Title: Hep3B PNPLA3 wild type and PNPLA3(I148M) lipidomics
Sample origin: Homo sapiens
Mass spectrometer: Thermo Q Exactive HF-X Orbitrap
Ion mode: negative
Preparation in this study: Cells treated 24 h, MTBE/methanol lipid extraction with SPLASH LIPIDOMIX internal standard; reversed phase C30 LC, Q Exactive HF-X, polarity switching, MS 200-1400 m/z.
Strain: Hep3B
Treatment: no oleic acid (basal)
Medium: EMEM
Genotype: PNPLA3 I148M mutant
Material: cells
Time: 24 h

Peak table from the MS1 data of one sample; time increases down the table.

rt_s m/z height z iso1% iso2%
933 750.587 4.5e4 - - -
933 704.560 4.2e4 - - -
933 958.628 3.9e4 - - -
933 690.566 1.7e5 1 46 -
933 848.624 9.6e4 1 57 -
934 752.549 6.7e4 - - -
935 628.544 2.1e5 1 44 40
935 655.563 1.6e5 - - -
935 730.576 9.5e4 1 34 -
935 593.570 6.3e4 - - -
935 314.112 4.6e4 - - -
935 348.954 4.4e4 - - -
936 242.994 4.2e4 - - -
937 1425.883 1.5e5 1 71 37
937 846.673 9.3e4 - - -
938 1192.794 1.7e5 1 50 40
938 212.910 1.5e5 - - -
938 359.071 4.0e4 - - -
939 673.482 1.3e5 - - -
939 647.466 1.0e5 - - -
939 1163.751 7.2e4 - - -
939 940.605 6.4e4 - - -
940 1052.693 3.5e5 1 56 25
940 816.613 1.3e5 - - -
940 1154.778 1.3e5 1 82 -
940 866.629 1.1e5 - - -
940 297.059 4.3e4 - - -
941 1016.725 2.8e5 1 60 20
941 769.624 2.3e5 1 54 -
941 776.641 8.8e4 - - -
941 703.590 6.3e4 - - -
941 842.631 5.9e4 - - -
942 810.601 2.1e5 - - -
942 203.060 9.8e4 - - -
942 762.642 8.7e4 - - -
942 890.695 6.3e4 - - -
943 764.603 2.5e5 1 48 -
943 893.648 1.6e5 - - -
943 214.413 1.3e5 - - -
943 867.633 6.2e4 - - -
943 629.548 4.8e4 - - -
943 302.827 4.6e4 - - -
943 685.588 4.5e4 - - -
943 827.601 3.8e4 - - -
944 720.576 2.5e5 1 57 -
944 652.589 2.2e5 1 57 -
944 592.568 2.1e5 - - -
944 696.615 1.6e5 1 50 -
944 743.595 1.1e5 - - -
944 990.647 1.0e5 - - -
944 841.625 6.7e4 - - -
944 674.485 6.5e4 - - -
944 1164.753 6.3e4 - - -
944 372.901 5.8e4 - - -
944 538.529 5.3e4 - - -
944 630.541 5.1e4 - - -
944 693.652 2.3e5 1 53 20
944 761.639 1.8e5 - - -
944 701.584 1.7e5 1 48 -
944 995.656 1.2e5 - - -
944 1191.594 8.3e4 - - -
944 1259.582 6.2e4 - - -
944 795.589 6.0e4 - - -
944 983.617 4.5e4 - - -
945 777.635 2.5e5 1 56 -
945 1095.853 2.2e5 1 74 31
945 796.587 1.8e5 - - -
945 1123.608 1.1e5 - - -
945 583.530 8.6e4 - - -
945 780.592 7.3e4 - - -
945 1075.884 7.1e4 - - -
945 1009.624 6.7e4 1 66 -
945 294.179 6.1e4 - - -
946 792.613 2.5e5 - - -
946 677.545 2.1e5 - - -
946 847.648 1.8e5 1 42 -
946 1055.620 1.6e5 - - -
946 811.581 1.5e5 - - -
946 858.775 9.3e4 - - -
946 1039.643 8.5e4 - - -
946 915.635 7.7e4 1 50 -
946 1007.898 7.4e4 1 67 -
946 829.591 6.6e4 - - -
946 754.576 6.0e4 - - -
946 482.336 4.4e4 - - -
946 743.634 4.3e4 - - -
946 1198.616 3.9e4 - - -
946 283.192 3.8e4 - - -
947 473.282 1.1e5 - - -
947 1078.619 4.2e4 - - -
947 810.529 4.2e4 - - -
947 285.207 4.0e4 - - -
948 987.633 2.7e5 1 59 21
948 1061.638 2.3e5 1 71 24
948 1670.353 1.8e5 1 114 67
948 941.637 9.7e4 - - -
948 850.404 9.1e4 - - -
948 1124.612 8.7e4 - - -
948 865.041 7.5e4 - - -
948 1739.341 7.4e4 1 87 -
948 744.597 6.6e4 - - -
948 961.673 6.4e4 - - -
948 650.517 5.5e4 - - -
948 1076.886 5.4e4 - - -
948 757.647 5.2e4 - - -
948 866.060 4.7e4 - - -
948 851.394 4.2e4 - - -
948 214.670 4.0e4 - - -
948 214.675 3.8e4 - - -
949 709.646 2.4e5 - - -
949 769.571 1.8e5 - - -
949 481.332 1.4e5 - - -
949 983.840 1.0e5 1 64 -
949 1056.624 1.0e5 - - -
949 874.667 9.8e4 1 76 -
949 942.643 9.6e4 - - -
949 858.581 8.9e4 - - -
949 214.419 8.5e4 - - -
949 943.712 8.1e4 1 67 -
949 812.585 6.8e4 - - -
949 1293.839 5.5e4 - - -
949 791.609 5.5e4 - - -
949 727.600 4.9e4 - - -
949 579.572 4.2e4 - - -
949 1192.597 4.0e4 - - -
949 409.311 3.8e4 - - -
949 815.565 3.8e4 - - -
950 840.574 2.5e5 1 61 -
950 244.985 1.4e5 - - -
950 1129.625 1.2e5 - - -
950 971.656 1.2e5 1 73 -
950 909.689 1.1e5 - - -
950 849.646 8.2e4 - - -
950 908.562 7.9e4 - - -
950 207.088 7.1e4 - - -
950 1586.266 5.5e4 - - -
950 748.619 5.1e4 - - -
950 302.832 4.3e4 - - -
950 826.562 4.2e4 - - -
950 239.129 3.9e4 - - -
951 870.668 2.4e5 1 59 -
951 215.128 4.8e4 - - -
951 581.137 3.9e4 - - -
951 235.932 3.8e4 - - -
952 866.589 1.5e5 - - -
952 960.671 7.5e4 - - -
952 824.662 6.2e4 - - -
952 1107.631 5.8e4 - - -
952 676.589 4.9e4 - - -
952 595.325 4.6e4 - - -
953 1399.866 2.4e5 1 85 46
953 778.563 1.7e5 1 45 -
953 738.586 1.3e5 1 45 -
953 670.599 9.7e4 1 37 -
953 367.264 9.5e4 - - -
953 750.626 6.4e4 - - -
953 1129.746 5.0e4 - - -
953 214.424 5.0e4 - - -
953 618.582 3.6e5 1 61 12
953 654.560 3.4e5 1 49 39
953 681.579 2.4e5 1 53 -
953 691.568 1.6e5 1 67 -
953 1234.764 1.2e5 1 49 -
953 710.650 1.1e5 - - -
953 1477.876 6.7e4 1 74 -
953 582.530 6.2e4 - - -
953 1353.862 6.1e4 - - -
953 914.590 6.0e4 - - -
953 1467.852 5.5e4 - - -
953 297.162 4.8e4 - - -
953 333.095 4.3e4 - - -
954 746.571 2.9e5 1 61 14
954 214.415 1.3e5 - - -
954 1198.805 1.2e5 1 78 -
954 859.637 8.2e4 - - -
954 227.092 5.7e4 - - -
954 678.604 5.5e4 - - -
954 872.566 4.9e4 - - -
954 934.578 4.7e4 - - -
954 771.577 4.7e4 - - -
954 814.563 4.3e4 - - -
955 782.653 3.0e5 1 54 18
955 870.621 2.2e5 - - -
955 1189.766 7.0e4 - - -
956 1222.804 3.7e5 1 82 33
956 818.628 2.9e5 1 53 26
956 964.632 8.9e4 1 67 -
956 842.631 4.2e4 - - -
957 916.603 1.8e5 1 57 -
957 657.475 1.1e5 - - -
957 541.483 4.2e4 - - -
958 984.592 6.2e4 - - -
959 868.644 2.1e5 1 60 -
959 667.608 4.8e4 - - -
960 871.626 1.2e5 - - -
960 1644.334 4.1e4 1 119 -
960 780.592 4.0e4 - - -
961 874.631 2.8e5 1 54 -
961 884.693 1.8e5 1 43 -
961 928.626 1.3e5 - - -
